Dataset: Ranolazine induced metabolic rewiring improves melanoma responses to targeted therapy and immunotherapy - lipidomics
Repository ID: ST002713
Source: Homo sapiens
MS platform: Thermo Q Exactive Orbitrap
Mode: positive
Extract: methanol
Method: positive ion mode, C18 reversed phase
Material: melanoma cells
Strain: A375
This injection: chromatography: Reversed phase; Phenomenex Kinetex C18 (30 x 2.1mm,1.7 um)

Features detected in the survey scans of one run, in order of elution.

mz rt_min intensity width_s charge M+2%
358.2227 3.81 4.7e4 63 - -
132.1426 3.83 6.0e4 53 - -
268.1547 3.83 5.1e4 66 - -
425.2536 3.83 4.7e4 61 - -
237.1125 3.83 4.6e4 64 - -
366.2129 3.83 4.4e4 59 - -
195.1232 3.83 3.8e4 52 - -
362.1813 3.89 5.3e4 64 - -
437.4359 3.89 3.9e4 53 - -
532.3126 3.91 4.0e4 56 - -
399.3477 3.91 4.0e4 13 - -
399.2017 3.91 3.6e4 33 - -
418.2080 3.91 3.4e4 12 - -
171.1383 3.91 3.3e4 18 - -
324.2020 3.94 5.0e4 60 - -
373.1865 3.94 4.2e4 50 - -
265.2166 3.94 4.1e4 46 - -
444.3327 3.94 4.0e4 26 - -
400.2321 3.94 3.8e4 10 - -
476.2500 3.94 3.6e4 8 - -
472.2920 3.94 3.6e4 7 - -
203.1435 3.94 3.6e4 57 - -
321.2794 3.94 3.5e4 10 - -
502.3018 3.94 3.4e4 38 - -
534.3653 3.94 3.3e4 8 - -
548.3081 3.94 3.1e4 9 - -
153.1277 3.96 4.7e4 60 - -
516.3177 3.96 4.2e4 52 - -
173.0964 3.96 4.1e4 56 - -
372.2014 3.96 3.8e4 59 - -
439.3791 3.96 3.5e4 13 - -
518.3698 3.96 3.5e4 29 - -
427.2328 3.96 3.4e4 10 - -
444.2588 3.96 3.3e4 21 - -
562.3245 3.96 3.2e4 17 - -
385.1862 3.96 3.2e4 13 - -
372.2749 3.96 3.0e4 8 - -
416.2273 3.98 4.2e4 56 - -
313.2013 3.98 3.9e4 27 - -
387.1809 3.98 3.4e4 21 - -
157.1226 3.98 3.1e4 21 - -
357.2279 3.98 2.9e4 12 - -
458.2744 4.00 3.9e4 56 - -
442.3164 4.00 3.7e4 29 - -
448.2703 4.00 3.4e4 17 - -
530.3343 4.00 3.3e4 29 - -
239.2251 4.05 1.2e5 70 - -
213.1909 4.05 8.0e4 57 - -
252.2283 4.05 5.5e4 52 - -
241.2224 4.05 3.6e4 16 - -
431.2435 4.05 3.5e4 30 - -
406.2806 4.05 3.3e4 13 - -
409.2587 4.11 3.3e4 16 - -
548.3078 4.15 3.4e4 5 - -
383.3526 4.15 3.0e4 27 - -
484.2702 4.18 2.5e5 91 - -
238.2127 4.18 4.7e4 51 - -
546.3647 4.18 4.4e4 55 - -
397.3320 4.18 4.1e4 56 - -
414.2341 4.18 4.0e4 56 - -
318.1552 4.18 3.8e4 59 - -
428.3008 4.18 3.7e4 52 - -
314.1602 4.18 3.5e4 13 - -
548.3440 4.18 3.4e4 23 - -
434.3124 4.18 3.2e4 12 - -
278.1756 4.18 3.1e4 17 - -
198.1129 4.18 3.1e4 10 - -
423.2734 4.18 3.0e4 8 - -
437.2735 4.20 7.6e4 65 - -
478.2660 4.20 4.8e4 61 - -
379.3212 4.20 3.3e4 22 - -
544.3853 4.20 3.3e4 13 - -
167.1546 4.20 3.2e4 27 - -
167.1433 4.20 3.2e4 22 - -
338.2175 4.22 2.8e4 10 - -
259.1181 4.24 3.6e4 60 - -
350.1814 4.24 3.4e4 29 - -
314.2775 4.24 2.8e4 10 - -
436.2338 4.26 3.8e4 53 - -
721.5076 4.28 5.3e4 63 - -
332.3315 4.28 3.6e4 12 - -
171.1382 4.31 3.4e4 10 - -
369.3521 4.33 1.8e5 5 - -
520.2768 4.33 3.1e4 14 - -
377.1967 4.35 9.7e4 68 - -
500.3221 4.35 3.7e4 53 - -
506.3335 4.35 3.7e4 37 - -
406.2804 4.35 3.2e4 20 - -
439.3789 4.35 3.0e4 16 - -
253.2165 4.37 3.6e4 46 - -
476.2497 4.37 3.5e4 42 - -
164.1073 4.37 3.1e4 10 - -
562.3961 4.37 3.0e4 14 - -
276.1809 4.39 4.2e4 55 - -
230.1391 4.39 4.1e4 64 - -
365.1964 4.39 3.6e4 53 - -
175.1484 4.39 3.4e4 20 - -
534.3286 4.39 3.4e4 31 - -
266.1390 4.39 3.2e4 23 - -
444.2586 4.39 3.1e4 9 - -
325.2378 4.39 3.1e4 17 - -
145.1014 4.41 3.5e4 43 - -
327.2534 4.41 3.4e4 25 - -
548.3803 4.41 3.3e4 36 - -
455.2635 4.41 3.3e4 26 - -
444.3324 4.46 3.2e4 10 - -
432.2233 4.48 4.3e4 57 - -
125.0964 4.48 3.6e4 57 - -
562.3593 4.48 3.2e4 8 - -
340.1967 4.48 2.9e4 12 - -
297.2065 4.50 3.3e4 9 - -
402.2120 4.54 4.0e4 46 - -
400.2323 4.54 3.3e4 21 - -
275.1491 4.54 3.3e4 36 - -
313.2378 4.57 4.9e4 63 - -
313.1801 4.57 4.2e4 57 - -
271.0508 4.57 3.5e4 18 - -
418.2077 4.57 3.5e4 22 - -
303.1806 4.57 3.4e4 22 - -
350.1813 4.59 3.2e4 21 - -
185.0811 4.61 9.0e4 95 - -
260.1496 4.61 9.0e4 101 - -
276.1447 4.61 8.0e4 68 - -
352.1970 4.61 5.7e4 60 - -
132.1332 4.61 5.1e4 52 - -
311.2221 4.61 4.9e4 63 - -
256.1546 4.61 3.9e4 21 - -
287.1857 4.61 3.8e4 59 - -
268.1627 4.61 3.4e4 12 - -
157.1225 4.61 3.2e4 20 - -
441.2480 4.61 3.2e4 14 - -
272.1858 4.61 2.9e4 9 - -
306.1552 4.63 7.4e4 65 - -
258.1340 4.63 4.3e4 59 - -
486.3063 4.63 3.6e4 10 - -
428.2498 4.63 3.5e4 55 - -
284.1861 4.63 3.4e4 17 - -
427.2327 4.63 3.1e4 27 - -
141.0548 4.63 3.0e4 14 - -
520.3130 4.63 2.9e4 9 - -
436.2699 4.65 2.8e5 96 - -
334.1864 4.65 2.6e5 106 - -
348.2021 4.65 1.4e5 105 - -
283.1543 4.65 1.3e5 109 - -
225.1125 4.65 1.1e5 96 - -
181.0862 4.65 1.1e5 97 - -
485.2734 4.65 9.9e4 65 - -
153.0549 4.65 8.0e4 68 - -
290.0819 4.65 6.0e4 55 - -
131.0706 4.65 5.6e4 63 - -
343.2122 4.65 5.4e4 63 - -
794.5855 4.65 4.9e4 50 - -
248.1496 4.65 4.2e4 61 - -
315.1443 4.65 4.2e4 64 - -
388.1964 4.65 4.2e4 59 - -
401.2176 4.65 4.2e4 61 - -
127.1233 4.65 4.1e4 65 - -
488.3591 4.65 4.1e4 57 - -
367.2485 4.65 4.1e4 52 - -
193.0863 4.65 4.1e4 60 - -
398.2391 4.65 4.0e4 57 - -
381.3369 4.65 3.8e4 40 - -
520.2762 4.65 3.8e4 10 - -
454.2655 4.65 3.8e4 52 - -
472.2914 4.65 3.7e4 38 - -
215.0918 4.65 3.6e4 50 - -
314.1601 4.65 3.6e4 21 - -
316.2123 4.65 3.6e4 29 - -
317.1599 4.65 3.5e4 48 - -
506.3332 4.65 3.5e4 9 - -
406.2804 4.65 3.4e4 5 - -
274.2743 4.65 3.3e4 22 - -
214.1077 4.65 3.3e4 25 - -
544.3851 4.65 3.3e4 18 - -
274.1288 4.65 3.2e4 16 - -
175.1484 4.65 3.1e4 12 - -
183.1019 4.67 2.7e5 106 - -
198.1492 4.67 2.2e5 106 - -
419.2434 4.67 1.1e5 93 - -
247.0510 4.67 1.1e5 65 - -
241.1437 4.67 1.1e5 107 - -
292.1758 4.67 8.9e4 68 - -
225.1488 4.67 8.8e4 68 - -
357.1914 4.67 7.7e4 65 - -
364.1970 4.67 7.7e4 65 - -
132.1437 4.67 7.5e4 61 - -
780.5695 4.67 7.3e4 52 1 -
177.0913 4.67 5.9e4 65 - -
127.0757 4.67 5.8e4 64 - -
262.1653 4.67 5.3e4 64 - -
285.1336 4.67 5.1e4 66 - -
360.2009 4.67 5.0e4 61 - -
267.1230 4.67 4.6e4 69 - -
330.1914 4.67 4.3e4 61 - -
170.0895 4.67 4.2e4 64 - -
490.2651 4.67 4.2e4 57 - -
125.0600 4.67 4.2e4 57 - -
254.1390 4.67 4.1e4 60 - -
518.3696 4.67 3.9e4 20 - -
411.2380 4.67 3.7e4 40 - -
288.1446 4.67 3.6e4 53 - -
198.1128 4.67 3.6e4 30 - -
313.2012 4.67 3.6e4 25 - -
444.3325 4.67 3.3e4 8 - -
325.2377 4.67 3.2e4 10 - -
530.3338 4.67 3.2e4 17 - -
167.1432 4.67 3.2e4 9 - -
393.2295 4.67 3.0e4 7 - -
229.1075 4.70 5.7e4 65 - -
331.1757 4.70 5.6e4 61 - -
189.1277 4.70 4.2e4 60 - -
228.1234 4.70 4.0e4 52 - -
418.2229 4.70 3.7e4 55 - -
246.1340 4.70 3.6e4 22 - -
353.2690 4.70 3.3e4 17 - -
348.1657 4.70 3.3e4 59 - -
256.1182 4.70 3.2e4 20 - -
234.1340 4.72 5.4e4 65 - -
302.1603 4.72 4.6e4 63 - -
240.1234 4.72 4.5e4 63 - -
264.1445 4.74 5.1e4 56 - -
180.1021 4.76 2.9e5 17 - -
210.1339 4.76 2.1e5 40 - -
343.2958 4.76 1.2e5 16 - -
171.0654 4.76 8.1e4 65 - -
332.3314 4.76 6.3e4 20 - -
240.2326 4.76 5.8e4 7 - -
277.2852 4.78 2.3e5 9 1 -
166.0865 4.78 1.2e5 13 - -
212.0590 4.78 9.8e4 7 - -
200.0597 4.81 2.9e5 5 - -
219.0907 4.81 2.7e5 5 - -
203.1130 4.81 1.5e5 5 - -
399.1781 4.81 1.2e5 6 - -
184.0821 4.81 1.1e5 5 - -
230.2482 4.81 8.4e4 40 - -
261.1806 4.81 6.6e4 4 - -
283.1171 4.81 4.7e4 25 - -
297.1333 4.81 4.4e4 68 - -
290.2693 4.81 2.8e4 6 - -
345.1532 4.81 2.4e4 6 - -
193.1914 4.83 2.9e5 8 - -
207.2070 4.83 1.8e5 8 - -
365.1059 4.83 1.6e5 6 - -
179.1756 4.83 9.1e4 5 - -
146.1652 4.83 7.3e4 4 - -
295.1157 4.83 4.2e4 8 - -
309.1313 4.83 3.4e4 8 - -
132.1439 4.85 9.0e4 12 - -
732.5537 4.85 3.4e4 5 - -
746.5694 4.85 3.1e4 8 - -
150.1279 4.85 2.1e4 5 - -
164.9207 4.87 1.2e5 8 - -
761.5889 4.87 3.8e4 9 - -
271.2358 4.87 3.0e4 6 - -
535.3239 4.87 2.5e4 5 - -
744.5546 4.89 2.2e4 5 - -
